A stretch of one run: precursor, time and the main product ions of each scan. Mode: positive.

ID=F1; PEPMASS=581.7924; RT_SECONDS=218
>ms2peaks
  mass = 120.081; y = 38
  mass = 129.105; y = 24
  mass = 130.063; y = 26
  mass = 136.079; y = 21
  mass = 159.094; y = 51
  mass = 169.135; y = 21
  mass = 172.116; y = 23
  mass = 213.170; y = 23
  mass = 215.138; y = 100
  mass = 226.103; y = 24
  mass = 227.103; y = 21
  mass = 229.157; y = 51
  mass = 346.184; y = 25
  mass = 499.268; y = 23
  mass = 523.258; y = 24
  mass = 579.320; y = 24
  mass = 579.352; y = 23
  mass = 580.289; y = 35

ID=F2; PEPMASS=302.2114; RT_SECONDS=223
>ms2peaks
  mass = 86.096; y = 7
  mass = 97.063; y = 7
  mass = 105.068; y = 9
  mass = 107.049; y = 7
  mass = 117.917; y = 7
  mass = 120.080; y = 6
  mass = 124.080; y = 7
  mass = 147.084; y = 8
  mass = 180.098; y = 17
  mass = 181.111; y = 6
  mass = 211.138; y = 9
  mass = 257.148; y = 8
  mass = 267.118; y = 5
  mass = 283.204; y = 6
  mass = 286.161; y = 7
  mass = 287.082; y = 8
  mass = 300.674; y = 6
  mass = 302.212; y = 100

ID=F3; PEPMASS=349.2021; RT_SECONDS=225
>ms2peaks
  mass = 107.085; y = 33
  mass = 119.089; y = 22
  mass = 145.063; y = 19
  mass = 163.078; y = 19
  mass = 182.084; y = 31
  mass = 239.178; y = 24
  mass = 267.176; y = 26
  mass = 285.185; y = 32
  mass = 301.184; y = 31
  mass = 303.199; y = 28
  mass = 304.208; y = 20
  mass = 313.183; y = 30
  mass = 315.194; y = 21
  mass = 329.169; y = 19
  mass = 331.193; y = 33
  mass = 333.202; y = 29
  mass = 347.242; y = 20
  mass = 349.200; y = 100

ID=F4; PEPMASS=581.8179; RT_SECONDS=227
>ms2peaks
  mass = 86.097; y = 35
  mass = 104.052; y = 18
  mass = 173.130; y = 34
  mass = 185.163; y = 18
  mass = 199.179; y = 22
  mass = 213.165; y = 34
  mass = 215.141; y = 45
  mass = 216.143; y = 27
  mass = 229.150; y = 28
  mass = 234.125; y = 26
  mass = 244.095; y = 17
  mass = 263.138; y = 38
  mass = 539.068; y = 14
  mass = 578.976; y = 27
  mass = 579.224; y = 16
  mass = 579.293; y = 18
  mass = 579.348; y = 15
  mass = 581.825; y = 100

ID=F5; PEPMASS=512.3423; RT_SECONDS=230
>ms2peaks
  mass = 86.096; y = 12
  mass = 120.080; y = 5
  mass = 130.048; y = 5
  mass = 136.079; y = 4
  mass = 137.066; y = 6
  mass = 143.117; y = 10
  mass = 171.083; y = 4
  mass = 171.112; y = 7
  mass = 180.097; y = 3
  mass = 229.155; y = 100
  mass = 230.156; y = 10
  mass = 269.131; y = 4
  mass = 342.238; y = 11
  mass = 400.268; y = 4
  mass = 444.802; y = 4
  mass = 509.259; y = 5
  mass = 510.180; y = 4
  mass = 510.747; y = 7

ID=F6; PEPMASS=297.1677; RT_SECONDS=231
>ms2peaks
  mass = 93.073; y = 13
  mass = 99.083; y = 12
  mass = 121.051; y = 13
  mass = 125.097; y = 15
  mass = 134.094; y = 13
  mass = 145.106; y = 23
  mass = 147.026; y = 15
  mass = 151.111; y = 17
  mass = 160.128; y = 16
  mass = 169.100; y = 14
  mass = 217.118; y = 13
  mass = 221.116; y = 14
  mass = 249.161; y = 14
  mass = 251.162; y = 15
  mass = 277.226; y = 12
  mass = 295.169; y = 18
  mass = 295.229; y = 21
  mass = 297.166; y = 100

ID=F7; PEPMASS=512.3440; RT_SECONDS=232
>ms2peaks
  mass = 86.095; y = 11
  mass = 120.078; y = 11
  mass = 140.070; y = 5
  mass = 185.128; y = 7
  mass = 211.122; y = 7
  mass = 215.154; y = 5
  mass = 229.155; y = 100
  mass = 230.158; y = 5
  mass = 271.079; y = 4
  mass = 284.194; y = 6
  mass = 465.202; y = 5
  mass = 469.117; y = 6
  mass = 472.236; y = 6
  mass = 480.284; y = 6
  mass = 487.142; y = 10
  mass = 509.729; y = 6
  mass = 510.335; y = 6
  mass = 512.341; y = 11

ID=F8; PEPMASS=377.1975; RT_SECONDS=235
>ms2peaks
  mass = 74.974; y = 17
  mass = 119.972; y = 23
  mass = 120.078; y = 31
  mass = 121.100; y = 17
  mass = 133.106; y = 32
  mass = 139.076; y = 20
  mass = 151.109; y = 56
  mass = 161.129; y = 22
  mass = 163.112; y = 25
  mass = 171.096; y = 19
  mass = 172.104; y = 19
  mass = 173.135; y = 21
  mass = 199.141; y = 20
  mass = 223.146; y = 27
  mass = 277.215; y = 89
  mass = 306.112; y = 18
  mass = 375.182; y = 28
  mass = 375.216; y = 100

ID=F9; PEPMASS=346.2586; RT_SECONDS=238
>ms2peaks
  mass = 117.039; y = 10
  mass = 142.127; y = 8
  mass = 145.092; y = 5
  mass = 159.117; y = 6
  mass = 160.134; y = 5
  mass = 167.143; y = 6
  mass = 173.116; y = 7
  mass = 176.895; y = 5
  mass = 200.107; y = 5
  mass = 214.092; y = 7
  mass = 229.162; y = 7
  mass = 257.128; y = 7
  mass = 299.171; y = 9
  mass = 300.199; y = 7
  mass = 301.187; y = 6
  mass = 303.133; y = 6
  mass = 329.178; y = 7
  mass = 346.256; y = 100

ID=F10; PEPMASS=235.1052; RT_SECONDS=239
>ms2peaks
  mass = 147.059; y = 11
  mass = 153.057; y = 18
  mass = 154.070; y = 11
  mass = 155.087; y = 9
  mass = 163.080; y = 30
  mass = 172.083; y = 90
  mass = 180.081; y = 47
  mass = 181.091; y = 59
  mass = 185.072; y = 27
  mass = 186.083; y = 10
  mass = 190.096; y = 12
  mass = 194.078; y = 100
  mass = 197.083; y = 11
  mass = 203.085; y = 35
  mass = 211.113; y = 16
  mass = 213.130; y = 13
  mass = 215.097; y = 19
  mass = 224.097; y = 13

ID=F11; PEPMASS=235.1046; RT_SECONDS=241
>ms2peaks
  mass = 97.995; y = 8
  mass = 133.046; y = 8
  mass = 152.046; y = 8
  mass = 154.076; y = 9
  mass = 161.059; y = 11
  mass = 163.080; y = 11
  mass = 172.083; y = 100
  mass = 180.082; y = 21
  mass = 181.089; y = 36
  mass = 182.087; y = 7
  mass = 184.094; y = 12
  mass = 189.064; y = 7
  mass = 190.098; y = 7
  mass = 191.066; y = 8
  mass = 194.076; y = 43
  mass = 203.084; y = 48
  mass = 211.114; y = 24
  mass = 224.103; y = 14

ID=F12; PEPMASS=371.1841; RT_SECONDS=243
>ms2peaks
  mass = 86.095; y = 8
  mass = 157.101; y = 8
  mass = 160.131; y = 5
  mass = 176.146; y = 5
  mass = 213.134; y = 6
  mass = 231.175; y = 5
  mass = 251.181; y = 8
  mass = 256.108; y = 6
  mass = 273.186; y = 7
  mass = 289.174; y = 7
  mass = 305.215; y = 5
  mass = 343.688; y = 6
  mass = 351.226; y = 6
  mass = 353.195; y = 5
  mass = 353.248; y = 8
  mass = 369.218; y = 16
  mass = 369.280; y = 5
  mass = 371.183; y = 100

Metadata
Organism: Mus musculus
Mass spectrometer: maXis
Method: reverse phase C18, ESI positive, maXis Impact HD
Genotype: Cd8a knockout
Treatment: high-fat diet
Material: feces
Extract: ethanol-water (9:1)
Strain: FVB
Health: FVB NASH driven HCC, CD8ko
Time: 5 months
Antibiotics: none
Study: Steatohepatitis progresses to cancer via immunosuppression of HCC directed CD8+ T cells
